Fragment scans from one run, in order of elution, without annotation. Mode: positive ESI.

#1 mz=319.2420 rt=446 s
137.0601 19
151.0765 22
163.0761 14
176.0837 26
177.0894 8
191.1072 100
192.1105 13
301.2159 8

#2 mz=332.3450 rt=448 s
81.0709 5
91.0544 50
95.0852 14
105.0681 5
119.0861 5
121.1005 8
131.0485 9
135.1190 5
137.0602 87
138.0640 6
161.1354 5
163.0743 46
164.0840 5
167.1073 6
177.0907 14
185.1351 7
187.1525 5
189.1656 7
191.1054 7
234.8702 6
240.2696 100
241.2746 11
252.8811 33
288.2314 4
297.1839 7
314.2212 7
315.1949 12
317.2467 12

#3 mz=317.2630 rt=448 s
131.0497 10
137.0605 66
145.0661 11
159.0809 5
163.0762 100
164.0798 8
173.0968 6
177.0915 92
178.0946 10
187.1116 5
191.1073 28
192.1098 5
261.1847 8
285.2216 7
301.2144 5

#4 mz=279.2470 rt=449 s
67.0546 27
81.0705 80
83.0860 9
93.0705 8
95.0861 100
96.0897 10
107.0857 11
109.1022 52
121.1025 16
123.1180 41
131.0858 10
133.1021 7
135.1182 13
137.1335 38
149.1331 12
151.1491 14
159.1178 13
163.1497 8
173.1331 24
177.1276 9
187.1499 8
191.1445 8
195.1384 11
209.1548 14
213.1275 19
223.1711 12
243.2123 8
261.2232 12

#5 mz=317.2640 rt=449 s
131.0502 13
137.0609 100
145.0652 6
163.0763 77
177.0919 25
191.1084 6
261.1849 21

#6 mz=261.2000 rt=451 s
131.0499 16
137.0606 31
145.0658 14
159.0815 7
163.0767 100
164.0803 13
173.0975 6
177.0920 73
178.0951 9
191.1082 20
229.1583 6

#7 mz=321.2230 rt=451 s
131.0499 15
137.0608 100
138.0646 11
145.0654 5
163.0764 76
164.0802 9
177.0920 21
191.1074 4
261.1862 20

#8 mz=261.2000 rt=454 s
81.0710 5
95.0864 4
119.0853 5
131.0504 14
136.9312 29
137.0604 24
145.0656 14
159.0821 7
163.0768 100
164.0796 15
177.0925 61
178.0951 5
191.1096 10

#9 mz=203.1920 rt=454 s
69.0694 6
81.0708 14
83.0864 5
93.0704 11
95.0861 34
97.1026 7
105.0705 56
106.0744 4
107.0863 29
109.1017 32
119.0866 48
120.0868 5
121.1022 28
123.1180 9
133.1015 33
134.1051 5
135.1183 10
147.1177 100
148.1216 14
161.1325 53
162.1374 5
175.1504 13

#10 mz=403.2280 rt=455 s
69.0710 13
81.0692 13
109.1032 25
137.0604 100
145.0999 13
163.0749 29
189.0905 27
201.1620 28
203.0752 18
203.1781 14
205.0901 12
207.1032 20
253.1937 22
261.1833 47
269.1393 14
283.1674 17
283.2019 17
283.2691 17
284.2628 18
317.1782 13
323.2684 21
343.1920 42
361.1680 14
365.1705 40
365.2058 14
369.2369 13
386.2733 20
387.1581 14

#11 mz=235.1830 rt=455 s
57.0691 8
83.0491 5
123.0444 5
135.1158 4
137.0996 4
138.0674 5
154.9034 12
177.9196 11
179.1078 100
180.1092 14
189.1661 7
195.0898 4
195.9305 31
197.9265 10
217.1602 6

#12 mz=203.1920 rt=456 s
81.0704 11
83.0861 8
93.0715 6
95.0861 38
97.1008 5
105.0705 62
106.0749 6
107.0860 18
109.1020 29
119.0857 44
121.1013 23
122.1060 4
123.1175 13
124.9654 4
133.1022 24
135.1175 13
145.1033 4
147.1176 100
148.1219 17
149.1323 5
161.1340 44
162.1357 9
175.1478 12

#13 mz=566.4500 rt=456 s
86.0968 6
199.1813 8
227.1758 36
228.1788 5
295.2384 11
340.2599 99
341.2635 22
408.3222 13
425.3487 31
426.3527 9
453.3441 100
454.3463 31
455.3503 5
481.3380 4
521.4079 10
522.4127 4
538.4323 21
539.4371 10

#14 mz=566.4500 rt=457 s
86.0971 6
199.1813 9
227.1758 38
228.1775 6
295.2373 10
340.2600 97
341.2628 22
408.3233 13
425.3489 30
426.3523 8
453.3441 100
454.3465 29
455.3478 5
521.4053 11
538.4322 24
539.4363 8

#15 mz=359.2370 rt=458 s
95.0867 56
137.0594 100

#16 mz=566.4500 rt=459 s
86.0972 6
199.1816 10
227.1756 38
228.1786 5
295.2387 11
340.2603 99
341.2624 21
408.3222 12
425.3479 29
426.3510 8
453.3434 100
454.3475 31
455.3483 5
521.4055 8
538.4326 20
539.4366 7

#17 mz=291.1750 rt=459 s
71.0864 6
89.0600 8
99.0810 18
137.0609 6
143.0495 4
145.0288 6
151.0769 5
177.0558 100
178.0591 14
179.0595 4
241.1229 13
273.1493 17

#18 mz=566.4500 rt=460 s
86.0970 6
199.1816 9
227.1758 40
228.1792 5
295.2382 9
340.2596 97
341.2629 19
408.3217 11
425.3478 28
426.3511 7
453.3433 100
454.3460 31
455.3494 5
521.4061 9
538.4324 21
539.4363 8

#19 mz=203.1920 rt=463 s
81.0702 12
83.0863 8
93.0702 7
95.0859 26
97.1020 6
105.0706 64
106.0742 5
107.0864 16
109.1022 27
119.0864 44
120.0888 4
121.1019 25
123.1176 7
133.1016 25
135.1178 8
147.1176 100
148.1212 12
159.1169 4
161.1333 50
162.1370 7
175.1477 10

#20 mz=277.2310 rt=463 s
67.0542 12
71.0858 12
79.0553 19
81.0703 32
93.0701 48
95.0858 40
99.0809 20
105.0723 14
107.0861 65
109.1022 14
119.0859 15
121.1021 55
133.1037 17
135.1176 100
136.1186 11
147.1168 10
149.1333 37
151.1135 13
161.1340 18
163.1498 10
177.1291 10
177.9204 20
179.1431 31
195.9312 46
197.9272 25
221.1540 22
235.1720 12
259.2041 20

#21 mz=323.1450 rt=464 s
137.0604 5
173.0608 100
174.0636 11
187.0761 37
199.0758 5

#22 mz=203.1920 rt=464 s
69.0707 5
81.0704 13
83.0854 6
93.0700 9
95.0864 30
97.1020 5
105.0708 68
106.0747 6
107.0860 15
109.1020 26
119.0864 44
120.0903 4
121.1019 27
123.1173 8
133.1022 29
135.1173 8
147.1181 100
148.1223 13
161.1331 45
162.1366 7
175.1492 11

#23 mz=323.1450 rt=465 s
137.0597 8
173.0604 100
174.0635 17
187.0759 46
189.0924 4
199.0759 5

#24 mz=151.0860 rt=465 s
67.0572 7
73.0768 6
79.0001 8
79.0532 14
81.0748 6
88.0048 42
89.0018 22
90.0462 10
91.0545 43
92.9497 6
93.0721 7
105.0741 10
106.0423 19
107.0496 100
107.0810 6
108.0569 49
108.9613 6
109.0686 12
109.1046 14
115.9626 22
117.9589 8
118.0433 9
121.0664 5
123.1200 6
124.9633 10
126.9604 7
135.0439 25
136.0563 26

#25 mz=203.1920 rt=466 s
69.0698 5
81.0706 20
83.0880 6
91.0553 10
93.0714 14
95.0861 38
97.1027 4
105.0713 46
107.0862 29
109.1027 39
119.0867 45
121.1010 39
122.1063 5
123.0818 22
123.1184 12
124.9640 4
133.1016 53
134.1036 5
135.1185 9
147.1175 100
148.1205 16
148.1311 4
149.1343 5
151.1144 7
161.1330 42
162.1397 6
175.1493 11
189.1646 15

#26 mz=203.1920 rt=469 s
67.0545 4
69.0708 6
81.0706 24
91.0548 6
93.0704 13
95.0864 38
105.0707 40
107.0863 32
108.0892 4
109.1018 46
110.1045 4
119.0861 31
121.1020 30
123.1176 12
133.1021 40
134.1058 5
135.1183 9
147.1180 100
148.1212 12
149.1341 5
160.1252 4
161.1331 29
175.1486 12

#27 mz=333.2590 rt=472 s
117.0706 6
137.0606 56
138.0643 5
145.0658 25
162.0690 4
177.0920 100
178.0951 13
197.1905 5
315.2311 6

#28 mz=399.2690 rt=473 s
57.0697 5
83.0857 16
101.0967 20
143.0105 13
199.0737 100
200.0775 9
243.0977 5
299.1621 60
300.1628 7
357.1460 6

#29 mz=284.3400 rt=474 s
81.0711 20
93.0703 28
95.0859 21
105.0701 18
107.0856 25
109.1004 22
119.0864 33
121.1018 31
123.1181 23
133.1018 21
135.1180 100
145.1013 32
147.1169 17
149.0962 39
157.1029 25
159.1167 29
171.1186 29
173.1333 23
185.1319 29
187.1488 26
201.1634 26
211.1463 29
213.1633 17
227.1806 64
229.1622 19
245.0813 18
257.2269 28
267.2098 71

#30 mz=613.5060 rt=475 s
95.0874 8
109.1012 7
121.1009 11
135.1175 10
159.1197 9
161.1334 9
241.1825 8
241.2013 8
259.2060 24
261.2230 37
262.2229 10
333.2429 28
335.2577 100
336.2628 22
337.2722 46
338.2790 13
424.3293 8
477.3513 7
489.3650 8
503.3768 11
517.3845 9
521.4360 29
539.4438 22
540.4565 7
595.4722 86
596.4454 10
596.4738 46
597.4827 11

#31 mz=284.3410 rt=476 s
69.0702 33
93.0708 30
105.0706 27
107.0845 26
109.1023 45
119.0873 49
121.1036 33
123.1161 34
133.1024 43
135.1171 100
145.1013 38
147.1155 47
149.0978 46
151.1131 41
159.1183 42
163.1118 26
171.1092 26
173.1318 36
185.1326 40
187.1492 34
199.1463 31
201.1600 29
211.1495 30
227.1776 90
229.1578 25
245.0820 37
257.2271 57
267.2112 60

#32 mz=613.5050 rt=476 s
109.1014 8
121.1015 14
123.1168 9
135.1171 9
147.1203 8
149.1340 13
159.1160 8
175.1464 10
241.1913 18
259.2077 29
261.2203 32
262.2224 13
317.2468 8
333.2415 24
335.2593 100
336.2596 26
337.2721 46
338.2755 12
503.3646 9
521.4382 22
522.4388 13
529.3868 12
539.4487 14
543.4011 14
557.4254 8
595.4716 81
596.4760 30
597.4789 15

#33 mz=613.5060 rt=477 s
109.1018 9
123.1155 11
159.1239 8
163.1498 11
175.1499 9
241.1869 13
259.2043 38
260.2087 8
261.2210 55
317.2481 8
333.2412 35
334.2460 9
335.2580 91
336.2629 21
337.2728 60
338.2752 11
489.3586 12
503.3712 10
505.3832 10
517.3846 8
521.4331 30
522.4384 13
529.3873 11
539.4473 14
543.4020 13
595.4714 100
596.4797 57
597.4727 10

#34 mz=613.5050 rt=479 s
119.0862 8
121.1026 8
123.1167 9
135.1158 10
137.1312 6
147.1173 10
163.1513 6
173.1365 7
175.1477 8
259.2068 32
261.2202 43
262.2227 13
333.2424 31
334.2448 6
335.2566 89
336.2623 28
337.2734 43
489.3589 9
503.3757 13
521.4349 26
522.4367 10
529.3958 6
531.4031 7
539.4465 15
543.4011 10
595.4725 100
596.4777 42
597.4872 7

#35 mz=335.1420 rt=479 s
67.0532 10
81.0706 19
91.0541 10
95.0868 32
97.1006 9
105.0683 8
109.1026 15
119.0892 12
121.1009 14
123.1170 10
133.1009 8
135.1193 13
137.0614 12
138.0622 12
147.1187 13
149.1349 15
151.1100 22
161.1323 12
177.0538 10
203.0711 33
234.8716 21
236.8668 10
252.8824 100
254.8769 45
255.0997 20
263.2414 10
318.2082 8
319.2290 10

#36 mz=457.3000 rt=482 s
71.0490 6
83.0862 25
101.0609 8
111.0445 33
129.0557 80
130.0589 5
141.0918 14
147.0668 11
175.1130 5
193.1237 11
211.1337 100
212.1375 12
229.1439 77
230.1471 11
311.2224 6
321.1697 5
329.2322 13
339.1805 16
357.1905 7
421.2575 6
439.2692 20
440.2729 5

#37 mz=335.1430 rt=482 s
81.0711 5
95.0862 11
107.0863 4
109.1023 6
121.0293 21
121.1019 4
123.1159 7
135.1175 8
151.0734 6
151.1131 6
163.0417 8
177.0900 11
187.0797 5
203.0711 100
234.8734 7
252.8817 28
254.8759 13
255.0999 7
319.2277 13
323.0927 25
324.0965 7

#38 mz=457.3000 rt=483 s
83.0848 15
101.0608 9
111.0435 34
120.9667 9
129.0561 100
130.0590 10
137.0614 18
139.0400 9
141.0884 13
147.0682 20
147.1200 8
165.0911 8
193.1213 9
195.0033 7
211.1336 78
212.1364 10
229.1452 53
230.1461 11
311.2242 8
329.2342 12
337.2708 28
338.2739 7
339.1806 8
340.1820 7
377.2608 7
417.2247 7
439.2245 9
439.2661 18

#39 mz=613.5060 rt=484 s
109.1018 11
133.1037 8
135.1194 9
147.1179 11
149.1329 8
161.1364 7
175.1518 6
243.2107 8
259.2072 33
261.2213 38
262.2244 7
263.2387 8
333.2422 31
335.2596 100
336.2653 23
337.2738 41
338.2788 10
489.3599 8
503.3764 10
521.4315 21
522.4400 11
529.3914 8
531.4033 8
539.4484 16
543.4072 13
595.4728 92
596.4760 44
597.4772 8

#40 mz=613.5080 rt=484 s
95.0836 7
109.1024 11
123.1171 10
135.1187 11
137.1346 8
147.1199 13
159.1168 8
231.2105 7
241.1925 8
243.2095 8
259.2068 30
261.2222 47
262.2250 9
317.2497 8
333.2438 42
335.2586 96
336.2619 29
337.2740 55
338.2798 7
341.2888 7
503.3771 10
517.3905 8
521.4359 27
529.3790 7
539.4474 22
543.4067 9
595.4720 100
596.4738 54

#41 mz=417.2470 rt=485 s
81.0703 6
98.9844 4
109.1031 5
121.1023 4
123.1168 5
151.0762 47
155.0109 28
177.0921 45
178.0972 6
191.1079 9
245.2271 16
263.2380 25
264.2393 7
275.2004 46
276.2034 8
297.1841 26
335.2226 5
357.2041 100
358.2048 20
359.2077 4
375.2165 5

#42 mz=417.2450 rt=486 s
151.0759 51
152.0779 5
155.0115 15
177.0921 51
178.0947 10
191.1076 10
245.2272 5
263.2370 13
275.2015 47
276.2053 10
297.1829 35
298.1880 6
335.2211 6
357.2045 100
358.2078 23

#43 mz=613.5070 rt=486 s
81.0691 8
95.0861 10
109.1021 16
123.1168 12
135.1174 9
161.1353 13
173.1355 10
241.1923 13
243.2112 11
259.2056 26
259.2180 11
261.2213 41
262.2263 10
263.2340 10
317.2463 10
333.2449 33
334.2454 9
335.2590 100
336.2638 18
337.2737 48
338.2794 9
521.4334 24
522.4377 12
539.4443 13
543.4082 13
595.4719 100
596.4750 47
597.4803 12

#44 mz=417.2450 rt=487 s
81.0703 7
95.0845 6
98.9844 6
107.0885 5
109.1010 10
123.1191 5
137.1345 5
151.0766 43
151.1472 4
155.0113 56
163.1510 5
177.0912 39
191.1090 8
245.2280 18
263.2373 42
264.2398 11
275.2021 37
276.2022 6
297.1830 31
298.1853 5
357.2040 100
358.2059 23

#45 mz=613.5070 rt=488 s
95.0878 7
109.1014 12
121.1028 8
135.1165 11
147.1173 7
149.1346 8
159.1178 9
161.1325 9
241.1875 13
259.2043 30
261.2218 33
262.2251 7
317.2459 7
333.2436 26
335.2586 81
336.2625 27
337.2728 47
338.2763 12
489.3594 7
503.3751 9
503.4271 8
521.4404 17
522.4451 7
539.4423 11
543.4068 12
595.4702 100
596.4755 36
597.4820 12

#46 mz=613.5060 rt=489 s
95.0860 9
109.1022 9
121.1027 7
123.1172 8
135.1169 9
147.1191 7
149.1340 7
161.1310 7
163.1489 7
241.1955 10
243.2115 6
259.2083 27
261.2215 48
333.2432 30
334.2489 7
335.2593 100
336.2639 23
337.2737 44
338.2724 7
503.3715 12
521.4362 18
522.4392 7
529.3868 7
539.4481 16
543.4059 9
595.4728 86
596.4760 34
597.4755 8

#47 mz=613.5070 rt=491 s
95.0860 9
109.1026 11
123.1183 11
135.1167 10
147.1177 12
161.1325 10
241.1916 16
259.2066 27
261.2217 64
262.2259 11
317.2446 8
333.2430 41
334.2477 12
335.2584 100
336.2602 23
337.2742 57
338.2782 14
489.3550 10
503.3744 10
517.3887 10
521.4330 24
529.3896 8
531.4066 8
539.4460 13
543.4015 13
595.4709 100
596.4749 47
597.4771 10

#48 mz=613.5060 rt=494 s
95.0853 11
109.1035 8
123.1180 13
135.1192 8
149.1330 10
159.1183 9
161.1330 9
173.1339 7
259.2048 31
261.2213 41
262.2245 7
263.2327 9
333.2432 37
335.2589 94
336.2630 24
337.2732 50
338.2729 11
489.3574 12
503.3768 12
517.3918 14
521.4366 32
522.4415 10
531.3995 9
539.4479 26
543.4053 12
595.4714 100
596.4749 40
597.4758 11

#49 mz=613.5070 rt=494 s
81.0692 8
95.0864 8
109.1020 9
147.1171 8
149.1333 10
161.1343 8
241.1841 10
259.2063 28
261.2226 43
262.2260 11
263.2350 11
333.2425 28
334.2484 9
335.2587 91
336.2609 20
337.2739 46
338.2744 12
489.3557 11
503.3651 9
517.3892 8
521.4355 23
522.4412 8
531.4059 9
539.4458 19
543.4054 11
595.4727 100
596.4716 36
597.4782 9

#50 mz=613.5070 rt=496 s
95.0872 11
109.1021 9
123.1186 8
135.1183 8
149.1345 12
173.1323 10
241.1935 10
243.2119 9
259.2068 32
261.2232 44
262.2234 11
263.2368 7
333.2422 38
334.2456 9
335.2575 100
336.2614 24
337.2733 55
338.2760 13
489.3593 11
503.3718 11
517.3940 8
521.4343 34
522.4407 9
539.4445 12
543.4095 11
595.4707 100
596.4744 41
597.4833 8

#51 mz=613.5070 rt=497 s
95.0877 11
109.1006 16
121.1005 9
123.1160 12
135.1195 10
147.1191 8
173.1349 7
241.1925 10
259.2066 34
261.2214 53
317.2465 8
333.2430 42
334.2444 10
335.2587 98
336.2629 23
337.2735 53
338.2787 8
503.3740 17
517.3915 12
521.4340 34
522.4392 14
529.3875 10
530.3920 8
531.3989 9
539.4445 13
543.4030 10
595.4722 100
596.4766 38

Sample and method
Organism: Camellia sinensis
Material: green tea
Study: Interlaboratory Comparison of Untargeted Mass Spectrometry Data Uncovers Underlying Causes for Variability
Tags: natural products, green tea, comparison
